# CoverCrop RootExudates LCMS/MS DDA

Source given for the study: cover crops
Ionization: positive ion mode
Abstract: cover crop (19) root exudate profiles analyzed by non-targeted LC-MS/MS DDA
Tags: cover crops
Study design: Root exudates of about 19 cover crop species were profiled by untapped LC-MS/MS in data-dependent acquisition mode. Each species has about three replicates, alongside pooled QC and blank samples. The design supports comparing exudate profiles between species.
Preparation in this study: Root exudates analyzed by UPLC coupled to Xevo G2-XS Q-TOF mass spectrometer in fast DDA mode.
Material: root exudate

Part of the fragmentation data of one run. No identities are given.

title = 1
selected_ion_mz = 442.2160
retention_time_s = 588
73.0328 ... 422
77.0408 ... 338
89.0585 ... 305
93.0665 ... 563
124.0812 ... 394
131.0710 ... 450
153.0268 ... 324
165.0919 ... 366
172.8344 ... 408
181.0477 ... 521
209.0986 ... 338
251.2388 ... 310
257.1899 ... 394
278.2354 ... 704
285.6850 ... 394
345.0793 ... 394
355.2451 ... 338
356.1586 ... 338
368.1944 ... 352
369.1534 ... 464
400.1851 ... 310
401.1117 ... 310
401.1678 ... 422
401.1909 ... 971
402.1848 ... 999
424.3304 ... 394
432.2516 ... 380
442.2168 ... 338

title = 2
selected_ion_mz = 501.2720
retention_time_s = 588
110.0307 ... 433
120.0869 ... 397
123.0401 ... 622
123.0471 ... 617
173.1412 ... 409
191.0849 ... 445
210.0760 ... 445
211.1058 ... 578
290.2468 ... 361
347.1880 ... 337
352.2356 ... 469
363.2571 ... 349
364.9892 ... 361
375.7076 ... 445
379.1462 ... 891
393.3309 ... 626
400.3692 ... 457
420.2952 ... 409
421.1493 ... 433
441.1754 ... 999
443.1761 ... 542
461.2036 ... 457
461.2567 ... 433
461.2730 ... 349
466.4746 ... 397
478.7963 ... 358
484.3448 ... 338
484.4343 ... 505

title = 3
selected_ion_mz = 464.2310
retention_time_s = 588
87.0484 ... 468
89.0682 ... 765
121.0619 ... 999
159.1217 ... 723
166.0841 ... 532
174.1312 ... 638
196.1340 ... 595
217.1278 ... 489
224.1961 ... 489
233.1954 ... 468
235.1750 ... 617
267.1059 ... 702
277.0919 ... 489
277.2160 ... 617
285.9878 ... 553
292.0233 ... 574
321.2371 ... 702
336.2322 ... 850
339.1982 ... 617
359.0800 ... 850
376.2591 ... 510
382.2064 ... 787
382.2420 ... 744
403.3140 ... 553
419.2484 ... 510
423.1875 ... 787
424.2766 ... 532
425.2475 ... 510

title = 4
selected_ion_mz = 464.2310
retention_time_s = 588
89.0590 ... 741
119.0499 ... 371
121.0649 ... 677
127.0137 ... 548
135.1279 ... 870
144.1004 ... 790
165.1331 ... 403
215.0343 ... 918
216.1865 ... 790
301.0705 ... 403
303.2315 ... 451
320.2308 ... 467
327.6614 ... 483
352.2261 ... 580
355.1888 ... 354
365.3109 ... 387
382.2467 ... 999
383.1803 ... 902
384.2014 ... 870
408.3662 ... 371
416.1970 ... 419
422.7672 ... 371
423.2405 ... 725
424.1165 ... 951
424.2958 ... 500
434.7545 ... 757
442.2427 ... 806
464.2361 ... 467

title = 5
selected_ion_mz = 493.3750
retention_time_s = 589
128.0678 ... 134
162.9889 ... 129
165.1261 ... 125
185.1470 ... 169
185.1671 ... 129
207.0282 ... 147
210.1534 ... 999
211.1529 ... 193
215.1416 ... 169
226.0569 ... 147
266.2550 ... 142
281.1280 ... 125
284.2578 ... 169
307.0309 ... 125
308.1818 ... 205
331.1761 ... 182
333.1842 ... 138
340.2769 ... 129
365.1493 ... 200
393.2988 ... 182
393.3201 ... 178
399.8576 ... 134
407.2081 ... 307
450.2314 ... 134
453.2315 ... 209
454.7936 ... 147
467.4732 ... 129
481.2917 ... 423

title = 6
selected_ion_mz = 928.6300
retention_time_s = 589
90.0671 ... 37
105.0715 ... 35
133.0861 ... 32
153.0589 ... 34
348.1920 ... 34
459.3013 ... 78
485.3036 ... 46
522.3167 ... 42
563.1333 ... 75
671.7648 ... 66
672.1675 ... 35
683.1719 ... 34
699.0997 ... 37
769.2019 ... 38
795.7721 ... 42
808.2276 ... 43
820.7838 ... 64
821.1648 ... 34
836.4280 ... 35
839.3835 ... 37
882.3854 ... 34
884.3239 ... 45
888.3481 ... 38
911.5970 ... 99
911.6233 ... 40
912.6229 ... 117
913.5877 ... 42
928.6202 ... 999

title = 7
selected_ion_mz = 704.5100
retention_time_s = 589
111.1213 ... 40
495.2610 ... 33
528.2928 ... 60
563.5036 ... 999
564.5084 ... 500
683.3495 ... 50

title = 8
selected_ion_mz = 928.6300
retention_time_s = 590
133.0843 ... 43
177.1203 ... 68
212.1259 ... 49
438.2634 ... 41
515.2635 ... 49
522.2292 ... 68
540.3906 ... 52
573.3709 ... 70
576.3463 ... 41
579.3488 ... 43
595.2014 ... 144
601.3004 ... 56
648.3261 ... 49
653.0511 ... 64
658.0441 ... 74
665.3437 ... 95
745.7629 ... 41
824.5338 ... 52
845.9844 ... 49
849.9819 ... 54
863.9778 ... 52
866.3723 ... 45
879.3335 ... 41
884.5071 ... 47
911.0126 ... 47
912.6011 ... 122
913.6175 ... 41
928.6190 ... 999

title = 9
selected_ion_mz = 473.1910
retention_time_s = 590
189.0169 ... 482
193.1546 ... 248
207.1580 ... 207
218.9369 ... 634
226.1338 ... 338
235.0940 ... 193
254.0379 ... 358
279.0193 ... 248
301.1266 ... 234
301.1433 ... 999
312.2968 ... 349
315.1527 ... 341
331.1596 ... 599
370.2043 ... 186
370.2188 ... 331
389.2593 ... 269
391.1876 ... 269
392.1843 ... 640
403.2413 ... 276
411.0302 ... 310
413.1870 ... 296
414.1902 ... 186
427.0537 ... 592
428.0661 ... 496
429.2651 ... 186
445.3429 ... 324
455.2197 ... 234
455.3317 ... 462

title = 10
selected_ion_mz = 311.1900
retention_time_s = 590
81.0667 ... 93
125.0975 ... 124
177.0206 ... 104
195.1197 ... 112
197.0712 ... 85
208.0973 ... 143
209.1322 ... 89
210.0886 ... 85
236.0679 ... 93
236.0770 ... 147
237.0760 ... 170
239.0674 ... 112
239.0899 ... 85
251.0990 ... 93
255.1269 ... 213
265.1051 ... 296
268.0951 ... 112
269.0996 ... 170
271.1931 ... 100
279.1161 ... 374
279.1253 ... 999
281.1703 ... 116
287.1179 ... 93
294.1228 ... 151
294.1398 ... 692
294.1623 ... 89
295.1546 ... 363
296.0685 ... 93

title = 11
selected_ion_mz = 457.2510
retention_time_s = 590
85.0395 ... 79
105.0741 ... 92
115.0829 ... 146
128.0717 ... 76
133.1028 ... 76
141.9984 ... 70
207.0706 ... 89
231.0806 ... 127
244.1114 ... 92
246.1581 ... 79
249.1115 ... 76
276.1204 ... 168
276.1334 ... 203
315.1839 ... 79
317.1493 ... 79
335.1648 ... 70
357.2422 ... 85
368.0617 ... 82
372.1961 ... 73
375.2963 ... 76
376.1597 ... 95
376.2967 ... 70
384.2731 ... 111
399.1357 ... 76
411.1133 ... 101
422.2439 ... 127
439.3078 ... 104
457.2566 ... 999

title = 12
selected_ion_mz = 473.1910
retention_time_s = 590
113.0612 ... 231
181.1229 ... 283
205.0163 ... 253
205.1445 ... 246
218.9392 ... 246
235.2104 ... 417
247.0680 ... 216
265.1188 ... 358
293.2113 ... 231
294.8474 ... 246
311.2975 ... 335
312.2916 ... 251
312.3008 ... 514
315.1523 ... 834
339.1756 ... 402
364.1777 ... 276
373.2519 ... 305
385.2770 ... 291
386.2023 ... 499
392.3524 ... 343
395.2019 ... 268
409.2125 ... 224
427.0627 ... 812
428.0642 ... 999
428.0818 ... 954
437.3095 ... 358
445.2630 ... 246
452.2809 ... 238

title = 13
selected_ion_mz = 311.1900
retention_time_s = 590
85.0828 ... 57
90.0342 ... 82
105.0731 ... 90
109.1110 ... 92
156.9844 ... 64
171.1205 ... 104
197.1346 ... 97
200.0363 ... 101
201.1639 ... 66
211.1811 ... 82
225.0697 ... 78
225.0974 ... 132
230.1119 ... 59
237.1042 ... 61
251.0693 ... 59
251.0918 ... 375
265.1088 ... 391
266.1147 ... 85
269.3105 ... 238
270.2074 ... 68
270.2894 ... 108
277.1802 ... 80
279.1141 ... 310
279.1277 ... 522
279.1376 ... 138
280.1238 ... 104
294.1469 ... 999
295.1678 ... 61

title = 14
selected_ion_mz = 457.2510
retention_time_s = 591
121.1058 ... 438
135.0320 ... 491
187.1519 ... 368
208.1097 ... 368
210.1226 ... 368
216.1018 ... 386
219.9960 ... 543
237.1109 ... 386
245.0861 ... 543
249.9707 ... 578
251.1073 ... 368
260.1310 ... 403
263.1054 ... 631
274.1823 ... 386
284.1855 ... 508
302.1408 ... 386
305.1908 ... 386
310.1984 ... 438
314.1390 ... 368
335.1608 ... 421
342.1012 ... 999
358.1594 ... 824
360.0912 ... 526
383.2202 ... 701
389.2532 ... 386
398.2809 ... 421
411.0902 ... 701
413.2101 ... 684

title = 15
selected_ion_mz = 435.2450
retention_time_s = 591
91.0464 ... 448
107.0947 ... 510
112.1108 ... 652
113.1009 ... 510
149.0196 ... 489
209.0823 ... 448
215.0214 ... 510
241.1488 ... 428
256.2022 ... 632
264.0569 ... 448
283.2098 ... 489
285.1709 ... 999
287.1618 ... 550
294.1623 ... 428
294.1876 ... 489
307.2345 ... 469
313.1657 ... 469
336.2668 ... 775
347.1090 ... 510
348.2459 ... 448
377.2433 ... 428
379.1955 ... 428
390.0242 ... 510
394.2225 ... 550
395.2289 ... 877
408.2610 ... 530
414.2326 ... 448
431.6830 ... 612

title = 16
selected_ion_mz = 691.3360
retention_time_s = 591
133.0910 ... 71
219.1616 ... 71
339.6788 ... 77
352.1406 ... 71
365.2929 ... 119
378.1589 ... 104
443.8297 ... 83
445.2147 ... 193
457.1860 ... 217
523.4479 ... 77
545.3568 ... 74
550.4964 ... 128
551.3181 ... 131
551.5060 ... 223
563.3188 ... 103
563.3340 ... 74
591.2780 ... 80
608.9368 ... 95
610.3719 ... 101
610.7855 ... 74
625.7438 ... 136
631.3804 ... 288
647.2118 ... 166
651.4185 ... 136
655.3047 ... 74
673.4116 ... 80
680.1647 ... 92
691.3318 ... 999

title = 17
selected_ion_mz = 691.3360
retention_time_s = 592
132.0397 ... 54
257.0919 ... 126
353.1554 ... 65
393.2164 ... 52
398.2354 ... 59
418.3062 ... 87
431.1839 ... 70
451.1987 ... 198
467.1627 ... 83
481.1703 ... 65
490.3583 ... 87
494.0464 ... 72
529.1361 ... 63
550.5023 ... 125
551.4955 ... 163
551.5187 ... 178
554.4908 ... 59
563.3198 ... 89
588.9238 ... 59
600.2858 ... 57
608.2824 ... 59
608.3286 ... 54
617.1935 ... 52
651.1201 ... 61
674.2762 ... 67
682.3356 ... 54
682.9677 ... 94
691.3383 ... 999

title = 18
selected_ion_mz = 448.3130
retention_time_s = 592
172.9707 ... 406
194.1169 ... 406
199.0969 ... 830
219.0601 ... 406
219.1216 ... 457
239.1330 ... 864
249.1252 ... 390
250.1432 ... 999
253.0336 ... 356
253.0495 ... 423
266.1268 ... 508
278.1729 ... 678
311.0985 ... 576
320.2098 ... 559
344.1710 ... 457
361.3052 ... 542
363.2569 ... 406
366.2355 ... 423
370.2979 ... 423
372.3036 ... 559
386.2191 ... 406
390.1393 ... 373
392.3483 ... 491
404.1720 ... 406
407.1610 ... 508
408.1622 ... 610
408.2533 ... 508
430.4255 ... 423

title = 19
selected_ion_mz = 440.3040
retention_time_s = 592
69.0747 ... 844
114.1233 ... 352
135.1190 ... 591
136.0632 ... 394
157.0546 ... 464
205.0262 ... 352
215.1477 ... 380
220.9827 ... 352
229.0717 ... 563
301.2401 ... 422
322.3082 ... 352
323.3044 ... 366
324.2941 ... 690
336.1696 ... 352
337.1517 ... 352
340.1948 ... 352
341.3267 ... 394
359.1703 ... 999
359.2132 ... 648
368.1817 ... 380
383.0399 ... 422
393.1195 ... 380
399.1762 ... 394
399.1873 ... 474
399.2449 ... 521
400.2256 ... 732
401.2304 ... 830
440.3046 ... 563

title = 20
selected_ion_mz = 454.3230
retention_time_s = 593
97.1021 ... 68
100.1153 ... 197
109.1074 ... 91
111.0441 ... 439
128.0712 ... 303
129.0513 ... 90
129.0635 ... 126
133.0867 ... 77
147.1195 ... 64
191.1800 ... 154
208.2137 ... 256
209.1938 ... 165
210.1441 ... 553
210.1541 ... 999
211.1548 ... 93
227.2057 ... 110
232.1717 ... 58
245.1192 ... 60
301.1443 ... 60
308.2954 ... 236
319.6987 ... 117
326.3089 ... 360
328.1189 ... 69
336.2643 ... 153
338.0070 ... 73
339.1665 ... 97
372.1541 ... 137
373.1672 ... 77

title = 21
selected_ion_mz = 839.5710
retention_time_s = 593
225.2157 ... 34
268.1530 ... 21
275.1830 ... 82
354.2561 ... 24
443.1982 ... 19
503.2475 ... 17
549.2738 ... 16
551.3278 ... 18
560.3931 ... 22
573.3450 ... 18
590.2081 ... 29
606.9308 ... 18
615.2050 ... 18
630.2092 ... 18
641.6247 ... 16
644.4083 ... 19
717.9932 ... 18
747.6066 ... 18
775.1625 ... 17
783.3365 ... 18
785.4061 ... 26
794.1205 ... 17
794.3458 ... 32
795.2099 ... 16
799.3333 ... 16
812.4442 ... 28
823.1743 ... 42
839.5727 ... 999

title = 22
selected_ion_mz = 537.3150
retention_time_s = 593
154.0549 ... 400
182.1180 ... 244
185.0263 ... 277
224.0660 ... 255
235.1189 ... 277
261.1193 ... 444
273.1293 ... 333
319.2078 ... 266
321.6516 ... 266
322.3427 ... 300
322.3577 ... 488
333.2148 ... 366
371.1737 ... 722
374.3423 ... 311
407.1700 ... 266
407.1982 ... 289
413.8060 ... 644
423.1286 ... 377
456.1626 ... 311
479.2758 ... 277
481.2160 ... 322
497.2050 ... 266
497.2634 ... 322
501.3701 ... 289
519.3515 ... 300
520.4303 ... 277
520.4678 ... 344
522.6251 ... 999

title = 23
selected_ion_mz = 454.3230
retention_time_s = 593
99.0867 ... 33
100.1118 ... 122
100.1179 ... 79
110.0678 ... 63
111.0439 ... 159
128.0660 ... 128
128.0718 ... 253
129.0506 ... 35
129.0586 ... 170
182.1485 ... 34
182.1578 ... 104
208.2079 ... 186
209.1926 ... 36
210.1480 ... 999
211.1655 ... 85
212.0577 ... 41
227.1997 ... 119
227.2102 ... 40
228.2094 ... 55
297.1010 ... 33
308.2954 ... 372
309.2999 ... 92
326.1884 ... 57
326.3053 ... 264
326.3236 ... 41
327.1552 ... 37
336.2560 ... 55
372.1620 ... 43

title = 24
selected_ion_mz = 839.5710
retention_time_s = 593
175.0933 ... 31
184.0713 ... 28
198.0898 ... 23
309.1257 ... 29
312.1931 ... 21
370.2349 ... 35
374.1248 ... 24
478.5060 ... 23
494.6534 ... 24
509.9110 ... 31
512.2007 ... 28
570.3010 ... 23
598.8867 ... 58
623.5115 ... 30
635.3370 ... 64
666.4677 ... 55
711.4677 ... 23
714.2858 ... 27
718.3839 ... 26
755.3523 ... 39
767.5613 ... 22
783.1681 ... 23
795.1617 ... 23
799.2452 ... 39
805.3445 ... 26
808.9843 ... 22
825.4247 ... 24
839.5675 ... 999

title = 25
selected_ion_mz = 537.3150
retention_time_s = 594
85.0393 ... 595
117.0957 ... 446
119.0454 ... 574
174.0874 ... 489
190.1366 ... 723
191.0878 ... 723
265.1088 ... 956
270.2005 ... 510
287.1496 ... 510
294.2298 ... 510
307.1621 ... 765
319.2361 ... 999
328.3049 ... 616
337.2045 ... 467
342.1805 ... 659
363.2073 ... 956
367.1978 ... 531
371.2342 ... 808
375.3285 ... 595
413.1768 ... 467
415.0791 ... 467
418.3209 ... 510
425.2147 ... 467
433.2922 ... 893
496.2156 ... 680
497.3519 ... 489
506.3927 ... 616
510.3407 ... 489

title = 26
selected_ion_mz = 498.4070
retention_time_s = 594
108.0434 ... 366
163.1580 ... 439
175.1395 ... 293
203.1087 ... 376
211.1032 ... 648
255.2254 ... 251
277.1293 ... 303
287.1669 ... 889
287.2007 ... 450
303.1472 ... 251
305.1791 ... 596
345.0944 ... 303
357.2083 ... 335
371.3423 ... 293
372.1910 ... 282
381.3138 ... 912
381.3286 ... 272
399.3239 ... 397
411.1974 ... 261
418.1519 ... 794
419.2762 ... 999
451.2923 ... 251
451.3051 ... 293
452.2470 ... 251
454.3303 ... 251
457.3339 ... 533
458.3482 ... 638
463.2951 ... 554

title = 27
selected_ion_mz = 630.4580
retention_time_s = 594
117.0911 ... 120
171.0650 ... 96
220.1248 ... 160
229.0483 ... 112
233.1920 ... 84
304.1056 ... 116
332.1557 ... 100
336.1660 ... 84
361.1943 ... 100
390.1789 ... 144
406.2314 ... 148
413.1984 ... 156
428.2969 ... 112
449.3157 ... 116
498.4486 ... 219
518.2177 ... 140
527.3216 ... 112
528.3474 ... 116
538.2910 ... 88
545.1428 ... 88
573.4399 ... 120
590.2631 ... 96
591.3153 ... 128
599.1841 ... 88
604.9860 ... 88
610.4181 ... 96
612.4606 ... 999
613.4820 ... 578

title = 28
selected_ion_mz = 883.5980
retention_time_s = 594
179.1150 ... 27
189.0604 ... 33
207.0824 ... 34
247.0864 ... 19
265.1089 ... 83
292.0944 ... 26
327.1737 ... 56
442.3357 ... 22
474.3626 ... 20
530.3212 ... 21
599.2239 ... 26
606.2612 ... 29
713.3753 ... 21
731.8362 ... 34
736.3564 ... 31
764.6232 ... 26
773.8831 ... 23
795.4275 ... 19
823.2443 ... 21
823.4719 ... 24
825.2567 ... 31
838.3177 ... 36
842.2629 ... 21
848.3557 ... 22
861.4728 ... 64
864.8073 ... 30
867.5396 ... 22
883.6026 ... 999

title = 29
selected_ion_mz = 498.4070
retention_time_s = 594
94.0638 ... 401
115.1080 ... 865
128.0779 ... 529
147.1068 ... 561
173.1634 ... 497
194.1119 ... 577
201.1693 ... 561
220.1100 ... 609
235.1547 ... 481
255.1840 ... 657
259.1544 ... 817
267.1308 ... 433
269.0666 ... 545
282.1918 ... 945
303.1775 ... 433
336.8513 ... 817
375.1579 ... 999
382.2730 ... 609
400.3340 ... 529
413.3089 ... 817
415.1334 ... 593
416.1674 ... 994
419.2798 ... 625
421.3201 ... 433
450.2441 ... 433
454.2774 ... 417
457.2222 ... 449
458.2390 ... 529

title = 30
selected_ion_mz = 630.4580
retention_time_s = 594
63.0080 ... 349
118.0763 ... 229
140.0705 ... 251
227.2008 ... 251
266.9476 ... 262
305.2700 ... 284
330.2797 ... 317
355.0764 ... 328
443.2746 ... 284
445.2279 ... 251
448.9996 ... 273
449.1998 ... 262
475.2877 ... 360
516.2043 ... 251
531.3262 ... 240
544.2611 ... 360
549.3909 ... 295
586.2881 ... 349
589.2606 ... 371
591.1183 ... 960
591.1999 ... 284
599.1415 ... 535
612.4560 ... 999
612.4816 ... 240
612.6758 ... 328
613.4493 ... 285
613.4646 ... 405
613.4857 ... 553

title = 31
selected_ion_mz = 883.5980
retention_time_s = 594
129.0680 ... 30
196.1460 ... 52
259.1051 ... 23
265.0994 ... 42
342.0751 ... 20
355.0940 ... 38
482.6594 ... 22
490.1182 ... 44
560.5344 ... 35
607.2502 ... 23
622.2255 ... 25
648.8186 ... 20
668.2875 ... 22
724.2006 ... 22
733.3400 ... 24
756.8952 ... 39
768.2358 ... 26
801.9587 ... 22
808.3900 ... 25
812.4251 ... 23
824.4285 ... 21
825.2301 ... 22
825.4261 ... 29
826.2454 ... 117
827.2147 ... 27
859.8041 ... 22
866.2833 ... 34
883.6022 ... 999

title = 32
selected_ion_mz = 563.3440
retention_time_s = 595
104.1038 ... 557
121.0983 ... 672
123.1195 ... 557
137.0910 ... 480
151.0732 ... 500
162.1121 ... 845
177.1618 ... 461
195.0521 ... 730
273.1603 ... 634
344.1746 ... 442
353.8286 ... 711
365.1980 ... 538
367.2535 ... 500
389.1340 ... 519
417.0298 ... 576
425.1703 ... 596
439.2857 ... 768
440.7321 ... 461
466.2085 ... 596
468.3043 ... 461
470.2900 ... 692
475.3831 ... 634
506.2549 ... 461
516.3660 ... 807
527.3090 ... 672
540.3087 ... 634
545.4994 ... 999
553.8744 ... 519

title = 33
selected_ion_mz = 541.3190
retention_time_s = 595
117.0922 ... 807
145.0945 ... 518
149.1347 ... 557
151.1108 ... 634
232.1427 ... 634
243.1732 ... 461
273.1778 ... 500
290.1533 ... 480
297.2608 ... 691
310.1961 ... 845
310.2264 ... 461
313.1889 ... 864
317.2171 ... 538
323.2305 ... 461
333.1065 ... 634
340.1723 ... 999
357.1856 ... 557
362.1188 ... 557
371.1595 ... 903
407.2306 ... 480
418.1984 ... 518
426.2184 ... 518
441.8060 ... 480
446.7553 ... 538
483.2317 ... 711
491.8556 ... 576
497.3211 ... 500
524.4605 ... 557

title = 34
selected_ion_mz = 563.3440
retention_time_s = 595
81.0696 ... 347
97.1055 ... 333
111.0809 ... 405
135.1180 ... 608
137.0994 ... 449
137.1317 ... 362
140.0703 ... 376
201.0751 ... 391
203.1413 ... 347
205.1503 ... 347
222.2343 ... 550
223.1153 ... 347
280.0120 ... 536
285.1172 ... 579
293.1988 ... 391
330.1685 ... 999
373.1085 ... 391
379.1716 ... 622
414.0760 ... 622
436.1729 ... 738
436.4085 ... 376
480.2357 ... 376
497.2783 ... 405
503.3120 ... 347
506.2827 ... 434
522.7625 ... 347
546.1899 ... 405
549.2566 ... 463

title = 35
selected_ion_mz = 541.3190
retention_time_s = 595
109.0945 ... 368
117.0961 ... 263
133.0780 ... 219
151.1542 ... 236
181.1449 ... 500
222.2006 ... 333
229.1589 ... 351
309.1769 ... 210
315.1747 ... 201
322.1260 ... 272
328.2877 ... 201
354.3298 ... 999
382.1456 ... 201
404.6720 ... 280
409.1236 ... 245
412.2174 ... 289
434.2661 ... 201
442.2113 ... 201
450.3098 ... 219
451.2314 ... 201
459.3254 ... 219
460.2339 ... 210
482.1909 ... 228
495.2566 ... 201
500.1383 ... 210
501.2589 ... 263
505.2766 ... 324
537.3298 ... 210

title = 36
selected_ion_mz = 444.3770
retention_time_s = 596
247.0567 ... 58
311.2948 ... 999
312.2928 ... 111
312.3033 ... 31
405.2118 ... 32

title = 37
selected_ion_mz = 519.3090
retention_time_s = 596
149.0324 ... 321
154.1191 ... 238
164.0859 ... 535
237.0680 ... 297
265.1048 ... 262
267.0261 ... 404
267.0908 ... 321
292.2220 ... 262
317.1878 ... 250
335.1921 ... 452
339.2757 ... 309
340.1565 ... 357
342.9536 ... 357
345.1547 ... 250
355.1765 ... 488
369.1362 ... 262
372.1724 ... 285
397.7424 ... 297
419.2672 ... 809
420.7704 ... 309
465.3603 ... 297
475.3453 ... 404
476.4287 ... 285
484.3394 ... 999
496.7608 ... 452
501.4248 ... 285
502.4021 ... 274
515.6786 ... 369

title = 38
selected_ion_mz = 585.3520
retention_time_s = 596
73.0652 ... 468
108.0610 ... 500
117.0857 ... 375
227.1955 ... 515
238.0836 ... 468
242.1670 ... 531
243.1244 ... 375
293.2168 ... 375
296.1673 ... 390
302.1435 ... 390
304.1026 ... 750
360.2018 ... 999
370.1618 ... 484
385.2156 ... 859
421.0982 ... 546
440.2256 ... 859
455.3338 ... 468
457.0200 ... 406
467.2321 ... 375
468.0669 ... 437
480.5411 ... 484
487.2309 ... 578
508.3177 ... 437
511.1162 ... 921
511.2466 ... 827
551.2614 ... 562
567.3616 ... 437
567.4555 ... 546

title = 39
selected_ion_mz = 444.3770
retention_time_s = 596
229.0533 ... 31
247.0603 ... 78
311.2959 ... 999
312.3044 ... 130
444.3761 ... 117

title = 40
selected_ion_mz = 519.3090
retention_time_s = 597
81.0671 ... 365
100.1106 ... 349
123.1133 ... 333
155.1100 ... 428
157.1216 ... 317
185.1217 ... 365
197.1184 ... 412
207.0756 ... 365
219.0807 ... 333
220.0974 ... 428
237.0921 ... 381
241.1757 ... 381
279.2071 ... 412
291.2074 ... 999
294.2744 ... 397
319.1912 ... 365
363.6759 ... 333
367.2211 ... 397
383.1993 ... 333
421.2562 ... 381
430.3812 ... 476
437.1523 ... 349
438.4177 ... 587
458.3069 ... 333
459.3113 ... 349
462.9426 ... 397
496.2685 ... 397
502.2703 ... 333

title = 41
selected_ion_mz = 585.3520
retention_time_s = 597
173.0963 ... 624
176.1378 ... 444
177.1190 ... 458
183.1056 ... 888
208.1116 ... 527
215.1147 ... 458
227.1377 ... 389
255.1625 ... 402
295.1386 ... 347
302.9212 ... 416
305.1081 ... 347
320.2238 ... 389
331.1729 ... 375
341.2130 ... 458
357.2157 ... 763
366.1631 ... 541
376.0116 ... 722
397.0905 ... 472
410.7796 ... 375
421.8008 ... 541
439.2034 ... 416
473.2956 ... 389
485.0896 ... 389
498.2277 ... 347
528.3344 ... 707
548.3079 ... 791
549.3621 ... 999
567.3239 ... 389

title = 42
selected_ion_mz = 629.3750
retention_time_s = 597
133.0868 ... 410
138.0668 ... 517
142.9626 ... 410
143.1152 ... 482
153.0833 ... 482
207.0660 ... 607
227.1952 ... 785
248.0931 ... 500
270.1671 ... 607
273.1555 ... 838
276.1390 ... 642
292.1881 ... 428
363.1508 ... 464
407.0728 ... 428
441.2470 ... 535
450.3011 ... 482
456.7670 ... 446
466.9519 ... 446
484.2423 ... 803
508.8400 ... 482
509.4732 ... 535
531.6284 ... 678
571.3375 ... 446
589.3563 ... 571
592.3286 ... 595
611.3707 ... 535
612.3702 ... 428
617.2983 ... 999

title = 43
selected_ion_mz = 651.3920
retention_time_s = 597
164.0894 ... 500
191.0258 ... 562
267.1090 ... 562
309.2810 ... 500
314.1775 ... 520
340.1649 ... 541
343.1825 ... 583
372.2910 ... 833
400.0288 ... 562
404.2148 ... 520
413.1924 ... 708
421.2054 ... 604
431.0754 ... 500
461.2408 ... 520
466.2640 ... 770
489.7308 ... 479
520.6205 ... 479
523.0545 ... 520
546.0696 ... 895
554.4623 ... 562
564.0222 ... 500
610.2031 ... 812
611.3429 ... 500
632.3421 ... 500
633.3999 ... 999
633.4211 ... 583
634.3623 ... 708
638.9701 ... 520

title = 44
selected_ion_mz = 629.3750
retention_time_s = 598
95.0894 ... 519
264.1419 ... 454
295.1713 ... 350
297.2088 ... 441
305.1011 ... 363
319.2327 ... 792
339.1595 ... 688
341.3011 ... 376
360.1539 ... 428
391.1341 ... 350
393.1765 ... 376
398.1716 ... 350
412.1293 ... 584
417.2413 ... 402
487.7078 ... 428
489.2243 ... 999
506.3481 ... 493
527.3168 ... 558
531.1741 ... 402
532.3615 ... 727
556.2833 ... 337
559.3521 ... 597
585.3855 ... 597
589.0297 ... 337
599.3632 ... 428
600.3696 ... 363
607.2955 ... 389
608.3406 ... 402

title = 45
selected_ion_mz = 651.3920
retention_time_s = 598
133.0890 ... 555
197.0465 ... 308
260.0897 ... 506
312.1664 ... 407
316.2231 ... 345
329.1440 ... 432
363.1863 ... 456
373.2384 ... 444
453.6656 ... 333
454.1959 ... 518
456.1553 ... 382
479.2498 ... 284
501.3701 ... 345
503.2953 ... 308
506.1630 ... 333
542.3364 ... 999
545.3306 ... 370
588.3458 ... 308
590.2864 ... 900
591.2718 ... 456
592.3113 ... 296
605.2194 ... 333
605.3624 ... 481
615.3380 ... 308
622.3156 ... 345
632.4620 ... 308
635.3958 ... 321
636.0460 ... 567

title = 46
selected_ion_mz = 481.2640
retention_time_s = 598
91.0578 ... 41
128.0711 ... 31
158.0187 ... 41
177.1145 ... 37
194.0840 ... 52
198.2216 ... 50
227.2020 ... 999
228.2070 ... 64
250.1232 ... 38
258.1479 ... 36
261.1206 ... 120
313.1827 ... 32
314.2017 ... 71
328.2701 ... 34
339.1700 ... 37
371.2880 ... 32
381.3847 ... 37
394.3050 ... 61
397.3009 ... 54
419.2630 ... 33
423.2140 ... 32
432.6604 ... 36
440.1724 ... 50
440.3283 ... 42
441.1556 ... 32
443.2463 ... 59
445.3028 ... 32
467.2960 ... 36

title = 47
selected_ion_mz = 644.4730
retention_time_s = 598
132.9077 ... 83
133.0855 ... 94
140.9716 ... 60
147.0711 ... 67
220.8552 ... 71
394.3174 ... 60
445.0927 ... 60
458.5045 ... 69
471.7118 ... 62
480.1736 ... 64
480.4221 ... 60
481.4278 ... 73
483.2295 ... 60
491.3109 ... 129
499.4312 ... 87
503.3272 ... 80
566.3007 ... 78
586.3259 ... 60
593.2134 ... 87
598.4481 ... 80
603.3250 ... 62
609.2788 ... 64
622.3521 ... 79
622.8196 ... 142
626.4704 ... 735
626.4931 ... 999
626.5158 ... 177
627.4763 ... 425

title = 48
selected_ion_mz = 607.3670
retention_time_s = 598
89.0573 ... 363
120.0829 ... 454
143.0679 ... 418
194.1215 ... 381
237.1084 ... 381
247.1019 ... 363
259.2070 ... 363
301.0773 ... 854
303.1072 ... 381
329.1747 ... 618
339.0237 ... 509
339.1555 ... 400
353.2040 ... 509
380.1251 ... 709
396.1581 ... 491
399.2807 ... 418
408.3524 ... 436
447.9967 ... 527
455.7584 ... 491
463.2577 ... 509
464.9483 ... 727
470.1260 ... 436
510.3377 ... 400
519.2856 ... 999
534.8497 ... 436
562.0842 ... 600
566.3271 ... 636
567.2527 ... 745

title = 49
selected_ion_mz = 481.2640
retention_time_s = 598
99.0840 ... 53
103.0397 ... 41
120.0846 ... 75
131.0617 ... 36
175.1405 ... 62
223.1106 ... 64
227.2015 ... 999
228.1346 ... 45
229.0945 ... 36
240.0366 ... 37
259.1517 ... 34
263.0836 ... 48
291.2034 ... 47
296.1586 ... 92
314.9936 ... 38
318.1534 ... 36
325.1870 ... 70
334.2456 ... 37
339.1572 ... 48
348.7181 ... 51
371.1931 ... 71
375.1767 ... 48
400.2671 ... 43
408.3227 ... 51
430.2822 ... 38
440.1372 ... 48
441.2139 ... 52
441.2657 ... 43

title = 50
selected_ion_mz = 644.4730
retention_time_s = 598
112.1141 ... 87
142.9483 ... 56
143.1082 ... 69
231.7531 ... 66
239.1628 ... 107
329.1454 ... 98
345.0798 ... 58
393.1013 ... 56
417.7513 ... 60
421.9360 ... 100
425.1562 ... 56
429.3319 ... 58
432.2023 ... 86
457.7302 ... 60
463.1848 ... 135
475.2224 ... 75
480.4605 ... 93
493.0619 ... 87
501.5655 ... 56
508.4335 ... 60
539.9881 ... 62
609.2971 ... 71
609.3173 ... 60
626.4510 ... 103
626.4852 ... 999
627.4822 ... 220
627.5117 ... 115
630.0810 ... 67

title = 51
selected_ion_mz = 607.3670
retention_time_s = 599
59.0553 ... 112
155.1006 ... 74
177.1130 ... 43
185.0992 ... 70
188.0755 ... 54
191.0394 ... 51
202.1669 ... 47
207.0708 ... 41
259.1244 ... 47
294.1003 ... 54
309.1303 ... 49
321.1209 ... 46
354.0175 ... 41
368.1067 ... 65
377.2127 ... 46
388.2287 ... 40
394.2280 ... 59
421.1922 ... 73
493.3046 ... 63
503.3674 ... 44
521.3032 ... 76
541.1331 ... 66
561.3188 ... 104
562.2937 ... 47
589.1559 ... 52
589.2595 ... 46
589.4580 ... 119
607.3723 ... 999
